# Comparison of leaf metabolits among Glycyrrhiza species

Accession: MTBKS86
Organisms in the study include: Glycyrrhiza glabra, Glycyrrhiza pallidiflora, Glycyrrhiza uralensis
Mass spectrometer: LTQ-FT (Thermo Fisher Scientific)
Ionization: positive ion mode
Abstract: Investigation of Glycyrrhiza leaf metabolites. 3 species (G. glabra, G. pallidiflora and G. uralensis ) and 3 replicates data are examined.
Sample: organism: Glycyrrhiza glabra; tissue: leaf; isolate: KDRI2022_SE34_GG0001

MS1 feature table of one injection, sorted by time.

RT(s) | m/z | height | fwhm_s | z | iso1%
2296 | 708.381 | 2.4e5 | 8 | 1 | 43
2298 | 821.251 | 1.7e5 | 10 | - | -
2301 | 700.291 | 3.1e5 | 8 | 1 | 48
2304 | 973.502 | 1.0e6 | 11 | 1 | 54
2304 | 715.352 | 3.0e5 | 9 | 1 | 36
2304 | 710.397 | 2.8e5 | 9 | 1 | 24
2304 | 675.359 | 2.6e5 | 9 | 1 | 30
2306 | 973.440 | 2.2e5 | 11 | 1 | 55
2306 | 973.478 | 1.5e5 | 11 | 1 | 61
2309 | 371.113 | 4.4e5 | 10 | 1 | 19
2309 | 569.294 | 2.7e5 | 9 | 1 | 30
2309 | 564.338 | 2.1e5 | 9 | 1 | 29
2311 | 533.129 | 6.3e5 | 11 | 1 | 20
2311 | 702.306 | 5.8e5 | 9 | 1 | 31
2314 | 508.255 | 3.8e5 | 10 | 1 | 33
2317 | 1123.680 | 1.6e5 | 102 | 1 | 70
2321 | 569.294 | 3.3e5 | 11 | 1 | 26
2323 | 841.424 | 7.7e5 | 9 | 1 | 47
2323 | 910.372 | 3.3e5 | 11 | 1 | 53
2323 | 564.338 | 2.6e5 | 11 | 1 | 25
2323 | 893.346 | 2.6e5 | 11 | 1 | 43
2323 | 915.327 | 2.1e5 | 11 | 1 | 42
2323 | 841.376 | 1.6e5 | 11 | 1 | 45
2323 | 841.405 | 1.6e5 | 11 | 1 | 48
2326 | 376.038 | 2.0e5 | 11 | - | -
2330 | 726.392 | 3.3e5 | 11 | 1 | 35
2330 | 731.347 | 2.6e5 | 11 | 1 | 34
2330 | 691.355 | 1.8e5 | 11 | 1 | 39
2331 | 702.307 | 1.3e6 | 9 | 1 | 35
2331 | 702.274 | 2.7e5 | 10 | 1 | 30
2331 | 702.294 | 1.9e5 | 8 | 1 | 31
2333 | 594.255 | 4.2e5 | 17 | 1 | 25
2333 | 577.228 | 2.7e5 | 17 | 1 | 28
2336 | 589.192 | 3.0e5 | 10 | 1 | 24
2338 | 591.208 | 1.7e5 | 11 | - | -
2340 | 376.038 | 1.8e5 | 17 | 1 | 19
2340 | 373.128 | 1.8e5 | 10 | - | -
2343 | 827.444 | 8.6e5 | 11 | 1 | 54
2343 | 827.398 | 2.0e5 | 11 | 1 | 53
2343 | 827.428 | 1.9e5 | 11 | 1 | 48
2348 | 943.491 | 5.3e5 | 12 | 1 | 50
2348 | 585.289 | 4.1e5 | 22 | 1 | 25
2351 | 580.333 | 4.0e5 | 14 | 1 | 38
2360 | 273.076 | 3.3e5 | 9 | 1 | 17
2361 | 313.144 | 1.8e5 | 8 | 1 | 24
2368 | 339.123 | 9.5e5 | 13 | 1 | 33
2370 | 357.133 | 2.1e6 | 13 | 1 | 2
2370 | 357.125 | 5.7e5 | 13 | 1 | 20
2370 | 358.137 | 4.9e5 | 13 | 1 | 7
2370 | 357.130 | 3.6e5 | 13 | 1 | 26
2370 | 339.115 | 2.3e5 | 13 | 1 | 29
2371 | 339.124 | 8.5e5 | 6 | 1 | 37
2376 | 271.061 | 9.6e5 | 6 | 1 | 14
2376 | 271.055 | 2.5e5 | 11 | 1 | 10
2376 | 340.127 | 2.3e5 | 9 | 1 | 25
2377 | 271.058 | 1.6e5 | 12 | 1 | 16
2379 | 271.060 | 8.9e5 | 12 | - | -
2379 | 341.139 | 2.1e5 | 11 | 1 | 32
2379 | 376.038 | 1.5e5 | 6 | - | -
2380 | 1045.559 | 4.8e5 | 9 | 1 | 53
2385 | 609.281 | 2.6e5 | 24 | 1 | 37
2385 | 379.191 | 1.5e5 | 8 | 1 | 15
2386 | 374.196 | 9.9e5 | 9 | 1 | 17
2386 | 339.159 | 4.1e5 | 10 | 1 | 29
2386 | 357.170 | 2.9e5 | 8 | 1 | 23
2386 | 374.187 | 2.0e5 | 10 | 1 | 19
2386 | 730.360 | 1.6e5 | 7 | 1 | 39
2386 | 735.315 | 1.5e5 | 8 | 1 | 48
2388 | 431.243 | 1.5e5 | 8 | 1 | 24
2389 | 379.152 | 4.8e5 | 12 | 1 | 17
2390 | 453.225 | 2.6e5 | 8 | 1 | 26
2390 | 376.038 | 1.8e5 | 22 | - | -
2394 | 355.117 | 1.3e6 | 6 | - | -
2394 | 301.070 | 8.4e5 | 8 | 1 | 22
2394 | 301.064 | 2.4e5 | 14 | 1 | 18
2397 | 301.071 | 6.6e5 | 18 | 1 | 28
2397 | 943.468 | 1.5e5 | 9 | 1 | 52
2398 | 943.528 | 7.7e5 | 9 | 1 | 49
2398 | 675.267 | 2.1e5 | 7 | 1 | 31
2400 | 356.121 | 5.2e5 | 10 | 1 | 10
2400 | 337.107 | 3.4e5 | 7 | 1 | 28
2400 | 355.122 | 3.0e5 | 12 | 1 | 17
2402 | 355.118 | 2.5e6 | 13 | 1 | 2
2402 | 709.229 | 1.1e6 | 9 | 1 | 42
2402 | 355.109 | 5.8e5 | 13 | 1 | 21
2402 | 726.256 | 1.9e5 | 9 | 1 | 38
2402 | 709.195 | 1.7e5 | 9 | 1 | 45
2402 | 709.216 | 1.6e5 | 9 | 1 | 35
2414 | 374.196 | 3.2e5 | 10 | 1 | 15
2416 | 553.299 | 8.7e5 | 10 | 1 | 27
2416 | 513.306 | 7.1e5 | 10 | 1 | 23
2416 | 548.343 | 4.2e5 | 11 | 1 | 24
2416 | 351.253 | 1.9e5 | 10 | 1 | 28
2424 | 399.108 | 2.8e5 | 7 | 1 | 17
2429 | 385.128 | 1.1e6 | 5 | 1 | 21
2431 | 385.118 | 2.2e5 | 10 | 1 | 18
2431 | 769.250 | 2.2e5 | 7 | 1 | 52
2431 | 367.118 | 1.6e5 | 10 | 1 | 25
2436 | 297.149 | 2.1e5 | 7 | 1 | 25
2438 | 357.170 | 1.7e5 | 10 | 1 | 23
